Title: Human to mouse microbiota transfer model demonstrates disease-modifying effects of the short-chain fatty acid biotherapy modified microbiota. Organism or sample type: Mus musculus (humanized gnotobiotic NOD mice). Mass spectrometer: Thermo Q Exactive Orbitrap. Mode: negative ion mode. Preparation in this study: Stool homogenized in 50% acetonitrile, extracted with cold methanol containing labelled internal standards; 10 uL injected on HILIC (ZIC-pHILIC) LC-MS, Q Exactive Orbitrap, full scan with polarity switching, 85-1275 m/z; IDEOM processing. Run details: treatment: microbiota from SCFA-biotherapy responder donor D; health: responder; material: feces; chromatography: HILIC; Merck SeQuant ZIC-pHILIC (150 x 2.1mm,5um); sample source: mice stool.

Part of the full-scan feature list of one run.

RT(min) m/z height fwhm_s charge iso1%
5.03 295.130 4.8e6 15 - -
5.04 595.243 4.3e6 15 1 44
5.04 487.237 4.2e6 22 - -
5.04 371.219 3.5e6 5 - -
5.04 393.166 3.0e6 10 - -
5.06 297.616 1.6e7 15 2 30
5.07 353.172 3.3e6 17 - -
5.10 594.241 1.4e7 17 - -
5.18 257.138 4.9e6 20 1 14
5.24 285.170 3.9e7 21 1 17
5.24 236.056 5.9e6 32 1 14
5.26 251.056 8.0e6 25 1 15
5.26 182.046 3.9e6 26 - -
5.26 229.144 3.3e6 27 - -
5.50 227.129 7.0e6 91 1 15
5.85 283.146 8.5e6 26 2 31
5.95 407.280 7.2e7 19 1 26
5.97 251.056 9.3e6 17 1 15
5.98 182.046 5.6e6 13 1 11
6.03 112.985 8.8e7 13 1 2
6.06 269.045 1.5e8 42 1 17
6.10 239.056 3.7e6 91 1 15
6.10 257.139 3.4e6 6 - -
6.15 253.050 5.8e7 49 1 16
6.15 269.066 1.3e7 57 1 13
6.15 101.061 6.7e6 69 - -
7.35 106.041 6.5e6 4 - -
7.37 293.176 3.1e6 47 1 20
7.46 269.045 9.5e7 17 1 16
7.49 288.619 6.0e6 12 - -
7.49 567.299 4.7e6 24 - -
7.50 305.124 1.4e8 6 2 33
7.50 611.255 4.2e6 5 1 36
7.50 114.936 3.7e6 11 - -
7.50 264.138 3.2e6 6 - -
7.52 179.035 6.6e6 10 - -
7.52 257.138 4.1e6 11 - -
7.53 171.103 3.7e6 15 - -
7.55 237.124 3.2e6 11 - -
7.55 592.224 2.9e6 5 - -
7.56 451.328 1.0e7 7 1 27
7.56 513.329 7.6e6 7 1 37
7.58 295.609 8.5e7 10 2 27
7.58 87.045 1.2e7 4 - -
7.58 225.161 8.5e6 7 - -
7.58 739.496 4.2e6 6 1 50
7.58 677.496 3.7e6 6 - -
7.58 303.607 3.6e6 5 - -
7.59 296.617 1.2e9 6 2 31
7.59 253.050 1.5e8 6 1 15
7.59 297.616 1.4e8 6 2 23
7.59 232.028 6.4e7 8 1 9
7.59 315.124 6.2e7 8 1 21
7.59 594.240 5.4e7 10 1 34
7.59 227.129 4.1e7 9 1 14
7.59 121.029 3.9e7 9 - -
7.59 117.056 1.7e7 6 - -
7.59 319.074 1.1e7 10 2 39
7.59 487.342 1.0e7 9 1 30
7.59 242.107 9.9e6 13 - -
7.59 423.645 8.7e6 4 2 45
7.59 282.062 8.6e6 10 - -
7.59 304.069 6.8e6 4 - -
7.59 288.088 6.6e6 10 - -
7.59 149.028 6.2e6 9 - -
7.59 223.061 5.4e6 9 - -
7.59 273.062 5.3e6 10 - -
7.59 272.060 5.1e6 7 - -
7.59 258.155 4.8e6 9 - -
7.59 393.082 4.7e6 9 - -
7.59 225.077 4.5e6 8 - -
7.59 294.601 4.3e6 5 2 37
7.59 103.040 4.1e6 9 - -
7.59 188.035 3.7e6 9 - -
7.59 224.609 3.3e6 7 - -
7.59 223.108 3.2e6 7 - -
7.61 269.067 1.5e8 5 1 14
7.61 391.285 4.7e7 5 1 31
7.61 438.262 3.9e7 5 1 25
7.61 452.278 2.3e7 5 1 31
7.61 501.321 1.0e7 8 1 26
7.61 424.246 8.6e6 5 - -
7.61 211.061 4.1e6 12 - -
7.61 221.046 4.0e6 5 - -
7.61 113.036 3.7e6 5 - -
7.61 334.094 3.1e6 6 - -
7.61 445.113 3.0e6 5 - -
7.61 277.123 3.0e6 5 - -
7.62 407.280 4.1e8 5 1 27
7.62 514.283 1.2e8 5 1 31
7.62 125.035 7.4e7 5 1 6
7.62 329.103 4.5e7 5 1 20
7.62 121.041 3.1e7 4 - -
7.62 239.056 2.9e7 5 1 10
7.62 241.083 2.5e7 5 1 9
7.62 303.123 2.5e7 5 - -
7.62 530.279 2.3e7 6 1 31
7.62 282.138 2.2e7 5 2 37
7.62 567.299 1.8e7 5 1 35
7.62 343.212 1.7e7 5 1 21
7.62 288.620 9.9e6 5 - -
7.62 405.264 9.1e6 5 1 25
7.62 310.093 8.5e6 5 - -
7.62 251.056 8.1e6 7 - -
7.62 345.228 7.1e6 6 - -
7.62 268.082 6.4e6 6 - -
7.62 500.761 5.9e6 5 - -
7.62 381.228 5.9e6 7 - -
7.62 317.640 5.7e6 3 - -
7.62 253.071 5.5e6 11 - -
7.62 637.307 5.5e6 5 - -
7.62 238.108 5.4e6 5 - -
7.62 323.125 5.0e6 5 - -
7.62 166.051 5.0e6 12 - -
7.62 316.633 4.7e6 6 - -
7.62 237.040 4.7e6 14 - -
7.62 467.193 4.6e6 8 - -
7.62 427.232 4.5e6 5 - -
7.62 421.259 4.4e6 5 - -
7.62 257.148 4.4e6 7 2 54
7.62 417.661 4.4e6 4 - -
7.62 293.151 4.2e6 5 - -
7.62 158.082 4.1e6 5 - -
7.62 465.321 4.0e6 6 - -
7.62 194.078 3.9e6 9 - -
7.62 324.109 3.9e6 6 - -
7.62 233.104 3.9e6 5 - -
7.62 325.092 3.8e6 8 - -
7.62 254.103 3.7e6 7 - -
7.62 395.098 3.6e6 6 - -
7.62 517.317 3.4e6 12 - -
7.62 240.088 3.3e6 10 - -
7.62 263.130 3.3e6 5 - -
7.62 321.109 3.3e6 4 - -
7.62 378.118 3.2e6 5 - -
7.62 213.077 3.2e6 12 - -
7.62 210.126 3.1e6 6 - -
7.62 529.247 3.0e6 6 - -
7.62 258.098 3.0e6 5 - -
7.62 343.082 2.9e6 9 - -
7.64 283.146 1.2e8 5 2 36
7.64 285.170 4.7e7 8 1 19
7.64 271.082 2.4e7 9 - -
7.64 101.061 2.2e7 8 1 7
7.64 201.124 2.1e7 8 1 13
7.64 195.066 1.9e7 9 1 14
7.64 423.275 1.5e7 7 1 24
7.64 290.136 1.1e7 5 2 49
7.64 287.077 9.4e6 11 - -
7.64 289.129 9.2e6 5 2 48
7.64 307.071 8.4e6 8 - -
7.64 304.116 8.1e6 5 - -
7.64 361.223 8.0e6 8 - -
7.64 264.087 7.8e6 9 - -
7.64 291.144 7.3e6 5 2 30
7.64 250.157 6.9e6 12 - -
7.64 441.146 6.6e6 5 - -
7.64 235.118 6.6e6 5 - -
7.64 236.056 6.1e6 9 - -
7.64 224.093 6.0e6 8 - -
7.64 359.207 5.5e6 7 - -
7.64 199.061 5.5e6 11 - -
7.64 172.110 5.5e6 7 - -
7.64 196.094 5.3e6 8 - -
7.64 238.072 4.7e6 10 - -
7.64 113.024 4.5e6 7 - -
7.64 295.130 4.4e6 5 - -
7.64 135.045 4.4e6 7 - -
7.64 269.092 4.4e6 9 - -
7.64 272.136 4.4e6 7 2 30
7.64 252.087 4.2e6 10 - -
7.64 323.076 4.0e6 11 - -
7.64 311.077 3.6e6 7 - -
7.64 393.194 3.6e6 7 - -
7.64 639.155 3.5e6 17 - -
7.64 250.072 3.5e6 8 - -
7.64 308.077 3.4e6 7 - -
7.64 215.048 3.4e6 8 - -
7.64 295.082 3.3e6 8 - -
7.64 131.071 3.3e6 5 - -
7.64 342.265 3.2e6 6 - -
7.64 292.083 3.2e6 8 - -
7.64 263.070 3.2e6 8 - -
7.64 151.040 3.2e6 11 - -
7.64 270.098 3.0e6 14 - -
7.64 256.065 3.0e6 5 - -
7.64 528.263 2.9e6 7 - -
7.65 284.126 9.8e6 12 - -
7.65 267.051 7.9e6 10 - -
7.65 311.104 6.9e6 8 1 28
7.65 172.061 6.7e6 12 - -
7.65 257.067 6.4e6 13 - -
7.65 294.098 6.3e6 9 - -
7.65 256.119 6.2e6 10 - -
7.65 231.135 5.0e6 15 - -
7.65 273.135 4.1e6 8 - -
7.65 198.077 4.1e6 10 - -
7.65 225.041 4.0e6 9 - -
7.65 194.049 4.0e6 9 - -
7.65 210.077 3.8e6 8 - -
7.65 347.135 3.8e6 7 - -
7.65 325.140 3.1e6 9 - -
7.65 122.033 3.0e6 9 - -
7.65 212.056 2.9e6 37 - -
7.67 87.045 5.5e7 11 1 5
7.67 243.115 4.3e7 12 2 29
7.67 187.061 5.6e6 11 - -
7.67 241.071 5.1e6 12 - -
7.67 359.113 3.4e6 12 - -
7.68 185.045 2.7e7 14 1 8
7.68 184.061 1.5e7 13 1 9
7.68 487.236 1.1e7 14 1 30
7.68 220.061 7.5e6 12 1 19
7.68 227.056 6.2e6 11 - -
7.68 245.067 3.9e6 11 - -
7.68 201.040 3.8e6 5 - -
7.70 285.040 9.4e6 24 1 18
7.70 189.040 6.8e6 11 - -
7.70 198.041 5.0e6 10 - -
7.71 196.061 1.4e7 12 1 11
7.71 203.056 5.6e6 24 - -
7.71 253.130 5.1e6 11 - -
7.71 179.002 3.2e6 10 - -
7.73 138.056 4.0e6 15 - -
7.74 197.045 5.1e6 14 - -
7.76 156.067 9.1e6 16 - -
7.76 193.050 8.0e6 12 - -
7.77 205.071 4.0e6 19 - -
7.80 287.056 1.4e7 24 1 17
7.82 180.033 5.9e6 13 - -
7.88 173.045 7.3e6 18 1 10
7.89 165.055 1.2e8 12 1 10
7.89 119.050 3.4e6 12 - -
7.91 121.066 6.3e6 12 1 10
7.94 122.025 4.6e7 15 1 7
7.94 232.028 3.8e6 14 1 9
7.96 181.017 5.1e6 15 - -
7.97 157.062 2.7e7 11 1 7
7.97 222.044 3.0e6 21 - -
8.00 228.088 3.3e6 49 1 10
8.02 194.049 4.8e6 16 - -
8.02 331.118 4.1e6 19 1 20
8.08 190.051 1.8e8 15 1 11
8.08 146.061 1.1e7 14 - -
8.08 304.614 4.7e6 19 1 12
8.08 226.072 4.4e6 25 - -
8.09 229.072 1.3e7 25 1 11
8.11 298.069 5.4e6 60 2 27
8.12 185.057 1.6e7 15 1 8
8.12 225.088 1.4e7 52 - -
8.12 215.056 1.1e7 23 - -
8.12 111.020 4.6e6 12 - -
8.12 186.077 3.8e6 54 - -
8.12 214.072 3.2e6 35 - -
8.14 216.087 7.9e6 37 - -
8.14 217.119 6.5e6 37 - -
8.14 209.012 4.9e6 56 1 8
8.15 227.067 3.1e6 12 1 10
8.17 613.388 3.5e6 25 1 38
8.18 264.088 7.7e6 16 1 16
8.24 196.061 6.0e6 15 1 10
8.27 285.055 3.5e6 20 1 12
8.30 161.045 4.7e7 17 1 7
8.35 204.066 7.9e6 15 - -
8.39 165.056 1.7e7 14 - -
8.39 179.092 3.3e6 15 - -
8.41 218.103 1.2e7 40 - -
8.46 159.030 1.0e7 16 1 7
8.47 184.061 7.1e6 26 1 10
8.53 254.069 9.3e6 18 1 10
8.55 236.056 3.3e7 15 1 13
8.55 171.030 6.7e6 14 1 8
8.55 259.082 3.8e6 30 1 11
8.55 182.046 3.5e6 18 1 11
8.58 231.051 1.5e7 16 1 10
8.61 244.130 3.4e6 50 - -
8.62 144.045 8.0e6 16 1 12
8.64 188.035 3.1e7 16 1 12
8.64 111.020 9.1e6 13 1 5
8.64 373.176 3.6e6 16 - -
8.65 199.061 1.0e7 25 - -
8.67 143.046 1.6e7 14 - -
8.68 234.044 8.2e6 14 1 9
8.71 164.986 1.1e7 13 1 4
8.71 270.110 4.0e6 31 1 13
8.71 165.042 3.5e6 15 - -
8.79 177.023 6.5e6 18 1 7
8.84 153.019 5.8e6 14 1 8
8.87 161.045 3.3e7 21 1 7
8.87 168.066 6.6e6 15 1 8
8.87 220.101 6.6e6 15 1 11
8.88 181.050 8.1e6 14 1 11
8.88 212.056 3.6e6 16 1 9
8.88 124.040 3.0e6 125 1 9
8.97 225.007 1.9e7 24 - -
9.06 228.033 9.1e6 18 - -
9.29 597.145 5.8e6 102 1 30
9.31 190.018 4.6e6 19 - -
9.32 165.067 3.8e6 17 1 10
9.32 199.061 3.1e6 26 1 10
9.32 182.046 3.0e6 15 1 10
9.34 251.078 3.6e7 14 1 10
9.35 166.018 1.5e7 16 1 5
9.40 276.073 3.3e6 17 1 12
9.41 243.124 4.3e6 17 - -
9.43 213.051 4.7e6 18 - -
9.44 307.082 6.5e6 16 1 19
9.49 181.051 2.1e7 16 1 10
9.60 185.045 1.1e7 21 - -
9.63 187.072 1.4e7 14 1 8
9.66 204.088 4.3e6 47 1 9
9.69 254.067 1.5e7 21 1 11
9.69 160.061 3.8e6 35 - -
9.70 245.093 3.1e6 15 - -
9.75 154.051 5.5e6 17 1 8
9.76 172.061 5.5e6 41 - -
9.76 215.056 5.1e6 28 - -
9.79 269.126 7.1e6 47 - -
9.79 188.093 3.9e6 32 1 10
9.85 111.020 1.0e7 15 1 6
9.85 176.056 2.9e6 34 - -
9.87 243.062 4.0e6 15 1 11
9.90 164.072 5.1e7 15 1 10
9.90 194.997 6.7e6 16 1 7
9.96 446.141 3.3e6 13 1 24
9.99 253.119 1.1e7 15 1 14
9.99 387.108 5.4e6 20 1 22
10.03 206.997 8.8e7 15 1 7
10.03 89.024 6.0e6 24 - -
10.15 135.031 1.4e7 15 - -
10.15 332.077 4.2e6 18 - -
10.26 226.083 9.7e6 15 1 10
10.35 172.007 5.0e6 14 - -
10.38 202.092 3.2e6 35 - -
10.40 225.007 3.7e7 34 - -
10.40 91.040 3.0e6 7 - -
10.41 329.103 2.5e7 33 1 20
10.41 164.048 1.1e7 35 - -
10.43 161.045 1.0e7 42 - -
10.44 128.035 8.0e6 26 - -
10.46 270.098 3.5e6 25 1 10
10.47 91.040 3.5e6 9 - -
10.52 130.087 3.1e7 15 1 7
10.53 211.028 5.1e7 27 1 7
10.53 202.064 6.1e6 11 - -
10.53 313.152 5.8e6 15 1 17
10.53 152.002 5.8e6 15 - -
10.53 202.040 4.3e6 12 - -
10.53 287.077 3.3e6 25 - -
10.55 137.104 5.2e6 16 - -
10.56 202.072 4.5e8 35 1 9
10.56 405.151 3.1e7 29 1 18
10.56 224.054 8.5e6 31 1 9
10.56 364.151 3.7e6 15 - -
10.56 252.099 3.3e6 15 - -
10.58 366.140 3.3e6 15 1 20
10.59 323.098 1.5e7 19 1 17
10.69 409.125 2.1e7 11 1 21
10.72 331.118 5.0e6 18 1 24
10.73 206.030 4.3e6 13 - -
10.76 269.042 3.4e6 16 - -
10.78 274.093 3.2e6 35 - -
10.81 206.046 6.3e8 15 1 11
10.81 228.027 1.8e7 17 1 13
10.81 269.066 5.4e6 18 - -
10.81 160.040 3.2e6 16 - -
10.82 227.023 4.8e7 25 - -
10.82 162.056 2.6e7 15 - -
10.82 152.031 1.6e7 16 2 15
10.82 413.098 1.0e7 11 1 25
10.82 370.114 8.7e6 13 1 20
10.82 245.049 5.4e6 16 1 12
10.84 163.061 5.9e7 26 1 7
10.84 242.022 3.3e6 14 - -
10.85 267.073 6.1e7 15 1 11
10.85 305.070 2.7e7 15 1 15
10.85 191.002 1.0e7 15 1 8
10.85 206.066 4.7e6 15 - -
10.85 139.040 4.3e6 18 - -
10.88 135.031 9.7e6 16 1 7
10.88 206.077 3.9e6 5 - -
10.88 289.055 3.1e6 14 - -
10.93 266.089 1.7e7 16 1 9
10.97 226.035 2.1e7 17 1 7
10.97 217.108 5.8e6 13 1 11
10.99 286.093 1.1e7 25 1 14
10.99 183.030 5.4e6 19 1 10
11.02 241.108 1.2e7 14 1 13
11.08 203.056 3.0e6 23 1 10
11.09 159.077 7.3e6 15 - -
11.16 206.082 3.8e6 16 - -
11.16 260.077 3.3e6 25 1 11
11.17 229.072 7.0e6 21 1 11
11.17 149.072 3.7e6 17 - -
11.20 287.125 6.3e6 22 - -
11.22 247.119 7.5e6 16 1 12
11.26 187.097 6.3e6 13 1 11
11.26 244.049 3.2e6 15 1 7
11.29 189.041 3.7e6 14 1 8
11.31 158.046 3.4e7 21 1 7
